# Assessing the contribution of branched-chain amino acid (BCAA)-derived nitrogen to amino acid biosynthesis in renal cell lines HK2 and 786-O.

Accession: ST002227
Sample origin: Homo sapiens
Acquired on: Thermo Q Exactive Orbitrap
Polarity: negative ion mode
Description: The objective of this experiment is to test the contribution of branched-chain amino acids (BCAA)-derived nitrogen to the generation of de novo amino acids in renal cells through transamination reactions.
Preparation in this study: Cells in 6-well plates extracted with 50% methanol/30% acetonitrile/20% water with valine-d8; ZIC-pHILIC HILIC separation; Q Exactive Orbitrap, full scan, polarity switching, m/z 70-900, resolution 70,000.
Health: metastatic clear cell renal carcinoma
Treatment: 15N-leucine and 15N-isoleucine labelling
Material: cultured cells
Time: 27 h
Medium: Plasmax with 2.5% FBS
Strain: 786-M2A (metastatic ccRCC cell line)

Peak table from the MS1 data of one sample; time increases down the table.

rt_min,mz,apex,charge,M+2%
1.66,337.905,8.0e4,-,-
1.66,235.121,8.0e4,-,-
1.66,551.345,7.1e4,-,-
1.66,367.154,6.7e4,-,-
1.66,409.235,5.2e4,-,-
1.68,129.092,4.7e5,1,-
1.68,245.096,2.7e5,-,-
1.68,188.074,2.5e5,-,-
1.68,171.102,2.0e5,-,-
1.68,353.160,8.8e4,-,-
1.68,554.308,8.2e4,-,-
1.68,199.097,6.3e4,-,-
1.68,207.829,5.4e4,-,-
1.68,152.071,5.4e4,-,-
1.70,387.165,4.1e5,-,-
1.70,403.160,1.9e5,-,-
1.70,225.007,1.3e5,-,-
1.70,385.149,9.8e4,-,-
1.70,297.170,7.5e4,-,-
1.70,154.063,7.4e4,-,-
1.70,197.081,5.5e4,-,-
1.72,154.087,2.2e5,-,-
1.72,182.045,1.4e5,-,-
1.72,155.071,1.2e5,-,-
1.72,227.092,1.1e5,-,-
1.72,207.011,9.8e4,-,-
1.72,241.144,9.7e4,-,-
1.72,233.102,7.4e4,-,-
1.72,199.060,6.6e4,-,-
1.72,241.107,6.2e4,-,-
1.72,167.071,6.1e4,-,-
1.72,243.087,5.5e4,-,-
1.74,579.332,8.8e5,1,-
1.74,160.043,5.3e5,-,-
1.74,103.040,4.1e5,-,-
1.74,523.269,3.2e5,-,-
1.74,203.105,2.8e5,-,-
1.74,188.092,2.8e5,1,-
1.74,227.128,2.7e5,-,-
1.74,421.213,2.1e5,-,-
1.74,189.076,2.1e5,-,-
1.74,215.092,1.8e5,-,-
1.74,345.154,1.6e5,-,-
1.74,226.107,1.1e5,-,-
1.74,240.103,9.8e4,-,-
1.74,279.069,9.7e4,-,-
1.74,142.050,9.1e4,-,-
1.74,316.139,5.3e4,-,-
1.76,121.029,8.0e5,-,-
1.76,205.063,7.6e5,1,-
1.76,153.071,4.3e5,-,-
1.76,203.049,3.3e5,-,-
1.76,138.086,3.2e5,-,-
1.76,366.164,2.9e5,-,-
1.76,171.066,2.7e5,-,-
1.76,85.029,2.3e5,-,-
1.76,283.007,2.3e5,-,-
1.76,245.056,2.2e5,-,-
1.76,244.118,2.1e5,-,-
1.76,170.082,2.1e5,-,-
1.76,267.064,1.8e5,-,-
1.76,178.051,1.8e5,-,-
1.76,156.066,1.7e5,-,-
1.76,435.023,1.7e5,-,-
1.76,140.071,1.6e5,-,-
1.76,181.070,1.6e5,-,-
1.76,223.074,1.5e5,-,-
1.76,136.070,1.5e5,-,-
1.76,94.993,1.3e5,-,-
1.76,201.076,1.1e5,-,-
1.76,240.123,1.0e5,-,-
1.76,351.020,7.3e4,-,-
1.76,173.045,6.3e4,-,-
1.76,93.018,5.6e4,-,-
1.78,268.059,6.1e5,-,-
1.78,176.038,4.8e5,-,-
1.78,242.102,1.2e5,-,-
1.78,187.060,9.4e4,-,-
1.78,145.050,8.2e4,-,-
1.78,310.129,8.1e4,-,-
1.78,416.992,7.2e4,-,-
1.78,356.040,6.9e4,-,-
1.78,94.982,5.4e4,-,-
1.81,353.048,5.9e5,-,-
1.81,84.009,5.5e5,-,-
1.81,165.019,4.5e5,-,-
1.81,183.095,1.8e5,-,-
1.81,147.029,1.6e5,-,-
1.81,180.812,1.2e5,-,-
1.81,255.087,1.2e5,-,-
1.81,219.100,1.0e5,-,-
1.81,146.027,9.1e4,-,-
1.81,161.045,8.9e4,-,-
1.81,311.028,8.7e4,-,-
1.81,246.077,8.7e4,-,-
1.81,401.185,8.5e4,-,-
1.81,424.174,6.6e4,-,-
1.81,282.978,6.1e4,-,-
1.81,229.071,5.6e4,-,-
1.83,178.815,2.9e5,-,-
